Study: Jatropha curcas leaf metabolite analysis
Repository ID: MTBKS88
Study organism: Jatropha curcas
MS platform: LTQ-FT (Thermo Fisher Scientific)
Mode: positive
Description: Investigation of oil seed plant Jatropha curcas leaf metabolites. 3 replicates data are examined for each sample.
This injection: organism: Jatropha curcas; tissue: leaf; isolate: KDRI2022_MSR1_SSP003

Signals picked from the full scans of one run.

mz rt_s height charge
570.828 410 2.8e3 -
304.630 410 2.8e3 -
746.316 412 1.2e4 1
242.087 412 1.1e4 -
356.061 412 1.1e4 -
288.063 412 4.7e3 -
607.241 412 4.3e3 -
288.069 414 1.2e4 -
471.090 414 4.5e3 -
471.081 414 4.1e3 -
577.057 415 5.0e3 -
570.325 415 4.3e3 -
515.056 415 3.6e3 -
247.040 417 6.8e3 -
350.039 417 4.6e3 -
305.136 417 4.5e3 -
1124.649 417 4.1e3 -
269.809 417 3.3e3 -
359.747 417 3.1e3 -
242.083 417 3.0e3 -
236.184 419 9.2e3 -
309.004 419 4.4e3 -
247.043 421 1.7e4 -
350.040 421 6.1e3 -
505.362 421 3.9e3 -
394.030 421 3.6e3 -
855.318 421 3.4e3 -
382.029 421 3.4e3 -
533.067 421 3.1e3 -
332.029 421 3.0e3 -
405.459 421 3.0e3 -
379.038 422 1.2e4 -
304.641 422 7.1e3 -
822.410 422 6.3e3 -
324.207 422 2.6e3 -
271.189 424 1.4e4 -
405.447 424 3.2e3 -
311.995 426 1.1e4 -
631.263 426 7.5e3 1
540.947 426 5.1e3 -
491.336 426 4.5e3 -
405.208 426 4.0e3 2
821.391 426 3.5e3 -
553.262 427 9.9e3 -
304.634 427 5.6e3 -
271.183 427 4.6e3 -
365.106 427 4.5e3 -
305.142 427 4.4e3 -
1126.689 427 4.0e3 -
821.362 427 2.8e3 -
330.140 427 2.7e3 -
844.458 427 2.6e3 -
381.036 429 5.1e3 -
405.459 429 3.6e3 -
497.148 435 4.3e3 -
492.192 435 3.9e3 -
562.342 435 2.8e3 -
294.264 436 3.6e3 -
236.180 436 3.0e3 -
379.039 438 1.2e4 -
662.214 441 1.1e4 1
624.235 441 5.3e3 -
629.190 441 4.4e3 -
261.108 441 4.3e3 -
311.995 445 8.2e3 -
271.188 446 1.9e4 1
667.170 446 9.0e3 1
816.986 446 6.2e3 -
814.989 446 5.5e3 -
1124.600 446 4.2e3 -
818.983 446 3.7e3 -
405.458 446 2.9e3 -
208.039 446 2.7e3 -
405.196 448 3.3e3 -
812.992 448 3.1e3 -
271.189 450 1.9e4 1
309.004 451 4.3e3 -
469.354 453 1.1e4 1
260.008 453 3.4e3 -
294.264 455 4.4e3 -
506.965 455 3.6e3 -
765.285 458 9.4e3 1
334.996 458 7.9e3 -
612.209 458 6.0e3 -
612.988 458 4.9e3 -
662.968 458 3.4e3 -
356.979 458 3.1e3 -
899.408 458 3.1e3 -
306.997 460 1.6e4 -
484.983 460 1.6e4 1
379.039 460 1.5e4 1
348.024 460 1.3e4 -
441.006 460 4.7e3 -
313.014 460 4.2e3 -
619.005 462 1.1e4 -
304.641 462 8.2e3 -
478.966 462 7.4e3 -
328.979 462 5.7e3 -
441.014 462 5.4e3 -
469.018 462 4.9e3 -
597.023 462 4.0e3 -
405.459 462 3.9e3 -
306.991 462 3.8e3 -
370.006 462 3.0e3 -
378.026 463 1.9e4 -
376.035 463 1.9e4 -
463.001 463 1.8e4 -
334.996 463 7.0e3 -
634.970 463 6.8e3 -
640.987 463 5.9e3 -
405.196 463 3.5e3 -
405.447 463 3.3e3 -
353.003 463 3.2e3 -
332.046 463 3.0e3 -
348.024 465 1.3e4 -
307.994 465 1.2e4 -
540.947 465 5.0e3 -
294.264 465 4.4e3 -
896.400 465 4.1e3 -
553.930 465 3.8e3 -
305.136 465 3.7e3 -
635.297 465 3.4e3 -
610.212 467 4.2e3 -
612.290 467 2.7e3 -
359.751 467 2.7e3 -
307.998 469 1.1e4 -
899.910 469 3.6e3 -
309.004 470 4.6e3 -
755.064 472 5.5e3 -
470.357 474 4.8e3 -
381.036 476 6.3e3 -
405.208 476 3.8e3 -
304.634 481 5.3e3 2
271.188 483 1.8e4 -
266.233 483 6.3e3 -
491.336 483 3.5e3 -
405.447 483 3.1e3 -
505.361 483 2.9e3 -
208.039 483 2.8e3 -
311.995 484 1.1e4 -
304.641 484 7.6e3 2
405.208 484 4.5e3 -
324.207 484 3.1e3 -
309.004 488 3.9e3 -
236.184 489 9.6e3 -
305.136 489 4.7e3 -
359.749 489 3.3e3 -
324.207 489 3.2e3 -
822.911 489 2.7e3 -
1123.648 491 5.0e3 -
249.207 491 4.2e3 -
208.039 491 3.6e3 -
405.198 493 3.7e3 -
832.398 493 3.6e3 -
843.455 493 3.2e3 -
391.285 493 3.0e3 -
816.986 494 1.4e4 -
812.992 494 5.2e3 -
305.136 494 3.5e3 -
812.420 494 3.3e3 -
814.945 494 2.9e3 -
271.189 498 1.3e4 -
814.973 498 3.0e3 1
208.039 500 3.2e3 -
304.641 502 6.2e3 -
305.136 503 3.3e3 -
816.970 503 3.3e3 -
311.001 503 3.0e3 -
818.984 505 7.1e3 -
1123.648 505 4.7e3 -
405.459 505 3.2e3 -
379.039 507 1.1e4 -
817.990 509 4.0e3 -
294.264 509 2.8e3 -
271.189 510 1.5e4 -
469.354 510 1.4e4 -
814.989 510 1.3e4 -
405.207 510 3.4e3 -
405.196 510 3.2e3 -
311.001 517 3.4e3 -
664.117 519 6.1e3 -
309.004 519 4.3e3 -
379.039 521 1.4e4 -
469.354 521 1.3e4 -
311.995 521 1.1e4 1
631.263 521 1.0e4 1
304.634 521 5.7e3 2
1126.689 521 3.9e3 -
405.459 521 3.4e3 -
608.276 521 2.6e3 -
272.191 521 2.6e3 -
553.262 523 1.0e4 -
249.206 523 8.6e3 -
304.633 523 6.1e3 2
491.336 523 5.7e3 -
305.142 523 4.6e3 -
405.208 523 3.7e3 2
832.398 523 3.0e3 2
609.304 523 2.8e3 -
553.930 524 4.2e3 -
